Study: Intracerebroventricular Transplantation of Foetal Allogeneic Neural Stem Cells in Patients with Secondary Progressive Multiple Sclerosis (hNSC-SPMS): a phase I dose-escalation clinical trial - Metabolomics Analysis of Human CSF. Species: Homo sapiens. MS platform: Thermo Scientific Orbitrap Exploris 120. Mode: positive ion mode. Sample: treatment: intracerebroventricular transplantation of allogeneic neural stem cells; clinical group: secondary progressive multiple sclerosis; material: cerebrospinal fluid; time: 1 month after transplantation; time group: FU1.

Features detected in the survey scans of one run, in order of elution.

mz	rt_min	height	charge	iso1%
330.3367	2.10	5.0e4	-	-
434.8072	2.10	4.8e4	-	-
355.2775	2.10	4.8e4	-	-
328.3211	2.10	7.1e5	1	19
261.1098	2.10	6.6e5	1	13
688.1619	2.10	2.8e5	1	54
437.2147	2.10	1.5e5	-	-
610.1846	2.10	6.7e4	-	-
517.8443	2.10	6.0e4	-	-
249.1460	2.10	5.6e4	-	-
391.3328	2.10	5.3e4	-	-
241.2162	2.10	4.3e4	-	-
633.1507	2.11	4.6e5	-	-
435.2354	2.11	4.4e5	-	-
645.1870	2.11	1.6e5	1	53
397.3327	2.11	1.5e5	-	-
635.1475	2.11	1.4e5	-	-
797.1623	2.11	1.3e5	1	72
407.8477	2.11	8.8e4	-	-
411.2720	2.11	8.5e4	-	-
343.2858	2.11	4.5e4	-	-
228.1958	2.11	6.6e5	1	15
693.1174	2.11	3.0e5	1	59
124.0871	2.11	1.5e5	-	-
298.1107	2.11	8.3e4	-	-
374.3266	2.11	7.7e4	-	-
155.1066	2.11	5.8e4	-	-
696.1149	2.11	5.7e4	-	-
211.1693	2.11	5.1e4	-	-
113.0711	2.11	2.0e5	-	-
167.1067	2.11	1.2e5	-	-
391.2092	2.11	4.9e4	-	-
200.0005	2.12	7.1e4	-	-
255.1590	2.12	6.6e4	-	-
395.2040	2.12	5.3e4	-	-
332.3159	2.12	5.3e4	-	-
139.1118	2.12	4.8e4	-	-
270.9777	2.12	6.9e5	-	-
80.9479	2.12	6.7e5	-	-
498.9014	2.12	6.1e5	-	-
